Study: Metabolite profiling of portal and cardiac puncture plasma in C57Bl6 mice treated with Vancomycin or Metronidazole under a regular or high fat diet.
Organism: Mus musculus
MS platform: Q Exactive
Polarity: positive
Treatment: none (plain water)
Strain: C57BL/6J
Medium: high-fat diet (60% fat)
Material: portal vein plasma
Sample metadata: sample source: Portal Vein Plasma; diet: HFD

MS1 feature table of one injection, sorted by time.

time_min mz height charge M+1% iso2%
7.55 178.992 3.1e5 - - -
7.55 448.219 2.6e5 1 24 -
7.55 220.018 1.8e5 - - -
7.55 130.086 8.2e5 1 8 -
7.55 238.086 4.1e5 1 5 -
7.55 174.123 3.4e5 1 8 -
7.55 786.594 2.2e5 1 55 -
7.56 550.384 4.0e5 1 35 -
7.56 592.329 2.6e5 1 37 -
7.57 566.414 1.7e5 - - -
7.57 729.376 1.7e5 1 41 -
7.57 142.947 1.1e6 - - -
7.57 578.414 2.8e5 1 37 -
7.59 164.929 2.1e6 - - -
7.59 118.122 1.2e6 1 9 -
7.59 148.096 7.6e5 1 8 -
7.59 105.110 5.2e5 - - -
7.59 658.304 4.6e5 1 39 -
7.59 195.002 3.2e5 - - -
7.59 470.157 2.9e5 - - -
7.59 614.335 2.9e5 - - -
7.59 216.984 2.1e5 - - -
7.59 300.902 1.8e5 - - -
7.59 402.169 9.0e5 1 18 -
7.59 606.292 3.3e5 1 45 -
7.60 72.080 1.4e6 - - -
7.60 173.020 7.0e5 - - -
7.60 232.916 5.8e5 - - -
7.60 737.385 1.5e5 1 37 -
7.61 574.380 7.0e5 - - -
7.61 548.369 5.1e5 1 37 -
7.61 100.111 2.2e5 - - -
7.61 164.929 2.6e6 - - -
7.61 102.127 1.8e6 - - -
7.61 260.184 8.9e5 1 15 -
7.61 142.086 2.8e5 - - -
7.61 377.230 1.6e5 2 52 -
7.62 132.101 2.0e6 1 6 -
7.62 360.212 7.9e5 - - -
7.62 262.905 6.4e5 - - -
7.62 151.096 2.7e5 - - -
7.62 118.065 1.8e5 - - -
7.62 171.148 1.1e6 - - -
7.62 245.074 6.9e5 1 13 -
7.62 124.937 3.4e5 - - -
7.62 575.383 2.1e5 - - -
7.62 88.112 1.6e5 - - -
7.63 141.000 2.7e5 - - -
7.63 130.122 3.6e5 - - -
7.63 183.974 2.4e5 - - -
7.63 284.887 2.1e5 - - -
7.63 566.318 2.7e6 1 29 -
7.63 400.107 2.3e5 2 50 -
7.63 382.863 1.6e5 - - -
7.64 195.122 4.7e5 - - -
7.64 239.147 1.8e5 - - -
7.64 144.065 3.3e5 1 6 -
7.64 144.981 2.5e5 - - -
7.65 396.161 3.9e5 1 17 -
7.65 128.106 2.7e5 - - -
7.65 206.039 2.6e5 - - -
7.65 634.304 2.2e5 - - -
7.65 116.070 1.6e5 - - -
7.65 132.101 1.5e6 - - -
7.65 572.366 3.3e5 1 30 -
7.65 145.169 2.2e5 - - -
7.66 538.384 1.9e6 1 33 7
7.66 590.355 2.8e5 1 25 7
7.66 248.890 2.4e5 - - -
7.66 443.771 2.4e5 2 37 -
7.66 401.259 2.3e5 2 40 -
7.66 115.122 2.0e5 - - -
7.66 278.879 1.9e5 - - -
7.66 550.384 1.4e6 1 30 -
7.66 180.903 1.1e6 - - -
7.66 242.924 6.3e5 - - -
7.66 650.278 1.6e5 1 32 -
7.67 158.921 1.5e6 - - -
7.67 510.353 2.7e5 1 27 -
7.67 628.293 2.5e5 1 32 -
7.67 480.342 2.0e5 1 33 -
7.67 196.877 1.6e6 - - -
7.67 443.270 6.1e5 1 15 -
7.67 189.051 3.5e5 - - -
7.67 264.863 3.5e5 - - -
7.67 588.339 3.3e5 1 35 -
7.67 198.875 2.4e5 - - -
7.67 258.898 1.5e6 1 4 15
7.67 106.950 6.4e5 - - -
7.67 576.339 6.4e5 1 26 8
7.67 280.837 5.2e5 - - -
7.67 233.077 4.1e5 - - -
7.67 348.824 1.9e5 - - -
7.67 237.986 1.5e5 - - -
7.68 174.895 2.8e6 - - -
7.68 342.858 3.3e5 - - -
7.68 364.798 2.7e5 - - -
7.68 464.700 1.6e5 - - -
7.68 176.893 4.3e5 - - -
7.68 426.819 4.3e5 - - -
7.68 192.909 4.2e5 - - -
7.68 448.759 1.7e5 - - -
7.69 214.849 7.5e5 - - -
7.69 296.811 6.8e5 - - -
7.69 380.772 4.6e5 - - -
7.69 453.734 3.6e5 2 43 -
7.69 123.927 6.2e5 - - -
7.69 360.830 4.1e5 - - -
7.69 464.199 3.4e5 1 28 -
7.69 510.781 2.9e5 - - -
7.69 612.712 2.5e5 - - -
7.69 594.741 1.7e5 - - -
7.70 190.911 2.7e6 1 4 -
7.70 358.832 1.3e6 - - -
7.70 526.754 1.0e6 - - -
7.70 528.753 5.0e5 - - -
7.70 610.713 4.2e5 - - -
7.70 570.342 3.8e5 1 27 -
7.70 778.634 1.9e5 - - -
7.70 294.841 7.1e5 - - -
7.70 86.096 6.8e5 - - -
7.70 712.646 3.0e5 - - -
7.70 546.724 2.8e5 - - -
7.70 794.608 2.1e5 - - -
7.70 298.809 2.0e5 - - -
7.70 382.770 1.9e5 - - -
7.70 696.672 1.6e5 - - -
7.71 458.767 2.9e6 1 6 43
7.71 542.728 2.2e6 1 7 52
7.71 626.688 5.9e5 - - -
7.71 710.648 4.4e5 - - -
7.71 690.250 4.1e5 1 35 23
7.71 694.673 3.2e5 - - -
7.71 462.763 2.3e5 - - -
7.71 464.733 2.3e5 - - -
7.71 374.806 1.9e6 1 5 33
7.71 442.793 1.3e6 - - -
7.71 252.044 8.3e5 1 16 -
7.71 132.101 7.8e5 - - -
7.71 444.791 5.2e5 - - -
7.71 79.989 3.2e5 - - -
7.71 112.895 1.7e5 - - -
7.71 566.326 1.6e5 - - -
7.71 774.211 1.6e5 - - -
7.72 628.686 3.6e5 - - -
7.72 210.881 3.5e5 - - -
7.72 730.243 1.6e6 1 29 26
7.72 642.252 1.6e6 1 30 12
7.72 105.110 1.3e6 - - -
7.72 560.290 7.6e5 1 30 -
7.72 714.269 4.7e5 - - -
7.72 726.212 4.2e5 1 39 -
7.72 548.369 3.9e5 1 43 -
7.72 126.920 3.7e5 - - -
7.72 586.324 2.9e5 1 39 -
7.72 506.358 2.4e5 - - -
7.72 798.230 2.0e5 - - -
7.72 702.212 2.2e5 - - -
7.72 254.159 2.1e5 - - -
7.73 531.819 1.9e5 - - -
7.73 210.939 1.6e5 - - -
7.73 630.309 1.0e6 1 29 12
7.73 715.273 2.2e5 - - -
7.73 207.206 1.9e5 - - -
7.73 615.779 1.8e5 - - -
7.74 363.897 8.7e5 - - -
7.74 618.252 6.6e5 1 30 20
7.74 130.122 3.0e5 - - -
7.74 131.090 2.9e5 - - -
7.74 447.858 2.7e5 - - -
7.74 365.895 2.7e5 - - -
7.74 102.054 2.0e6 - - -
7.74 86.096 1.4e6 1 4 -
7.74 279.937 1.2e6 - - -
7.74 184.072 4.1e5 - - -
7.74 431.884 2.3e5 - - -
7.75 666.252 6.6e5 - - -
7.75 719.335 2.9e5 1 48 -
7.75 650.277 2.7e5 - - -
7.75 281.935 2.4e5 - - -
7.75 750.210 1.8e5 - - -
7.75 515.847 1.6e5 - - -
7.75 261.926 7.4e5 - - -
7.75 347.923 6.8e5 - - -
7.75 345.887 2.5e5 - - -
7.75 556.276 2.3e5 - - -
7.75 349.922 1.9e5 - - -
7.75 436.950 1.7e5 - - -
7.75 263.924 1.6e5 - - -
7.75 285.083 1.6e5 - - -
7.76 223.971 1.7e6 1 7 16
7.76 584.306 7.9e5 1 39 -
7.76 644.268 7.3e5 1 26 -
7.76 247.127 3.5e5 - - -
7.76 329.913 2.0e5 - - -
7.76 715.303 1.6e5 - - -
7.76 180.002 2.9e6 1 5 8
7.76 74.060 1.3e6 1 3 -
7.76 263.963 4.6e5 - - -
7.76 245.952 4.4e5 - - -
